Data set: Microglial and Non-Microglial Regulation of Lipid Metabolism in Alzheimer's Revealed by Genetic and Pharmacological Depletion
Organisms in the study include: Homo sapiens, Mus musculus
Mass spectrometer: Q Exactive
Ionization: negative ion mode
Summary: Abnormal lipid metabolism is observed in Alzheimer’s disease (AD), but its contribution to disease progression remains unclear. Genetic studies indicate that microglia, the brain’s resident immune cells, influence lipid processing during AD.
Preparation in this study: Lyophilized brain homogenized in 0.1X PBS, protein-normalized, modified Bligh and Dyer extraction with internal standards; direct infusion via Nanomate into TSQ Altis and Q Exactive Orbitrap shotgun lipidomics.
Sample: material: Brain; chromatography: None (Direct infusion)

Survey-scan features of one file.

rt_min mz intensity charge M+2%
0.03 588.953 4.3e5 - -
0.03 779.559 2.4e5 - -
0.03 859.930 1.6e5 - -
0.03 763.565 1.5e5 - -
0.03 770.949 1.4e5 - -
0.03 758.931 1.2e5 - -
0.03 883.922 1.2e5 - -
0.03 634.958 1.1e5 - -
0.03 968.921 9.8e4 - -
0.03 650.939 9.5e4 - -
0.03 691.941 8.8e4 - -
0.04 554.951 6.5e5 - -
0.04 604.948 5.9e5 - -
0.04 500.960 5.8e5 - -
0.04 797.562 5.4e5 - -
0.04 538.956 4.5e5 - -
0.04 504.954 4.1e5 - -
0.04 768.563 3.1e5 - -
0.04 620.942 3.0e5 - -
0.04 509.953 2.7e5 - -
0.04 526.954 2.4e5 - -
0.04 800.928 1.6e5 - -
0.04 826.430 1.5e5 - -
0.04 926.422 1.3e5 - -
0.04 693.441 1.3e5 - -
0.04 891.920 1.2e5 - -
0.04 608.949 1.2e5 - -
0.04 501.955 1.0e5 - -
0.04 736.931 1.0e5 - -
0.04 865.498 1.0e5 - -
0.04 841.927 9.1e4 - -
0.05 576.951 2.6e5 - -
0.05 808.499 2.3e5 - -
0.05 734.938 1.9e5 - -
0.05 831.522 1.5e5 - -
0.05 932.492 1.2e5 - -
0.05 652.965 1.1e5 - -
0.05 750.963 8.9e4 - -
0.05 760.439 8.3e4 - -
0.06 807.590 2.1e5 - -
0.06 767.934 1.6e5 - -
0.06 842.623 1.1e5 - -
0.06 784.441 1.1e5 - -
0.06 817.612 8.6e4 - -
0.06 822.558 8.4e4 - -
0.07 820.621 1.1e5 - -
0.09 694.471 5.9e5 - -
0.09 767.561 5.8e5 - -
0.09 586.957 2.3e5 - -
0.09 837.637 2.3e5 - -
0.09 525.278 1.2e5 - -
0.09 593.447 9.1e4 - -
0.10 798.555 3.2e5 - -
0.10 784.501 2.5e5 - -
0.10 825.498 1.5e5 - -
0.10 823.523 1.3e5 - -
0.10 683.590 1.1e5 - -
0.10 793.556 9.2e4 - -
0.10 910.460 8.8e4 - -
0.11 778.556 3.9e5 - -
0.11 855.501 1.9e5 - -
0.11 700.935 1.2e5 - -
0.11 660.445 1.1e5 - -
0.11 782.525 1.1e5 - -
0.12 830.518 2.9e5 - -
0.12 599.497 2.8e5 - -
0.12 603.510 2.4e5 - -
0.12 888.502 1.3e5 - -
0.13 709.454 1.1e5 - -
0.14 809.933 2.2e5 - -
0.14 667.940 2.1e5 - -
0.14 959.418 1.5e5 - -
0.14 661.531 1.3e5 - -
0.14 760.438 1.0e5 - -
0.14 770.424 8.7e4 - -
0.14 852.953 8.5e4 - -
0.15 776.398 8.3e4 - -
0.18 737.486 1.0e5 - -
0.18 736.930 9.1e4 - -
0.19 810.518 5.3e5 1 -
0.19 766.392 2.7e5 - -
0.19 578.442 2.5e5 - -
0.19 858.517 2.3e5 - -
0.19 793.595 1.9e5 - -
0.19 843.430 1.3e5 - -
0.20 524.275 3.6e5 - -
0.20 854.497 3.6e5 - -
0.20 748.523 3.0e5 - -
0.20 853.504 2.9e5 - -
0.20 842.523 2.6e5 - -
0.20 787.526 2.5e5 - -
0.20 799.560 2.0e5 - -
0.20 814.549 2.0e5 - -
0.20 819.528 1.8e5 - -
0.20 856.534 1.8e5 - -
0.20 866.542 1.7e5 1 -
0.20 784.483 1.2e5 - -
0.20 823.559 1.2e5 - -
0.20 606.886 1.1e5 - -
0.20 829.487 1.1e5 - -
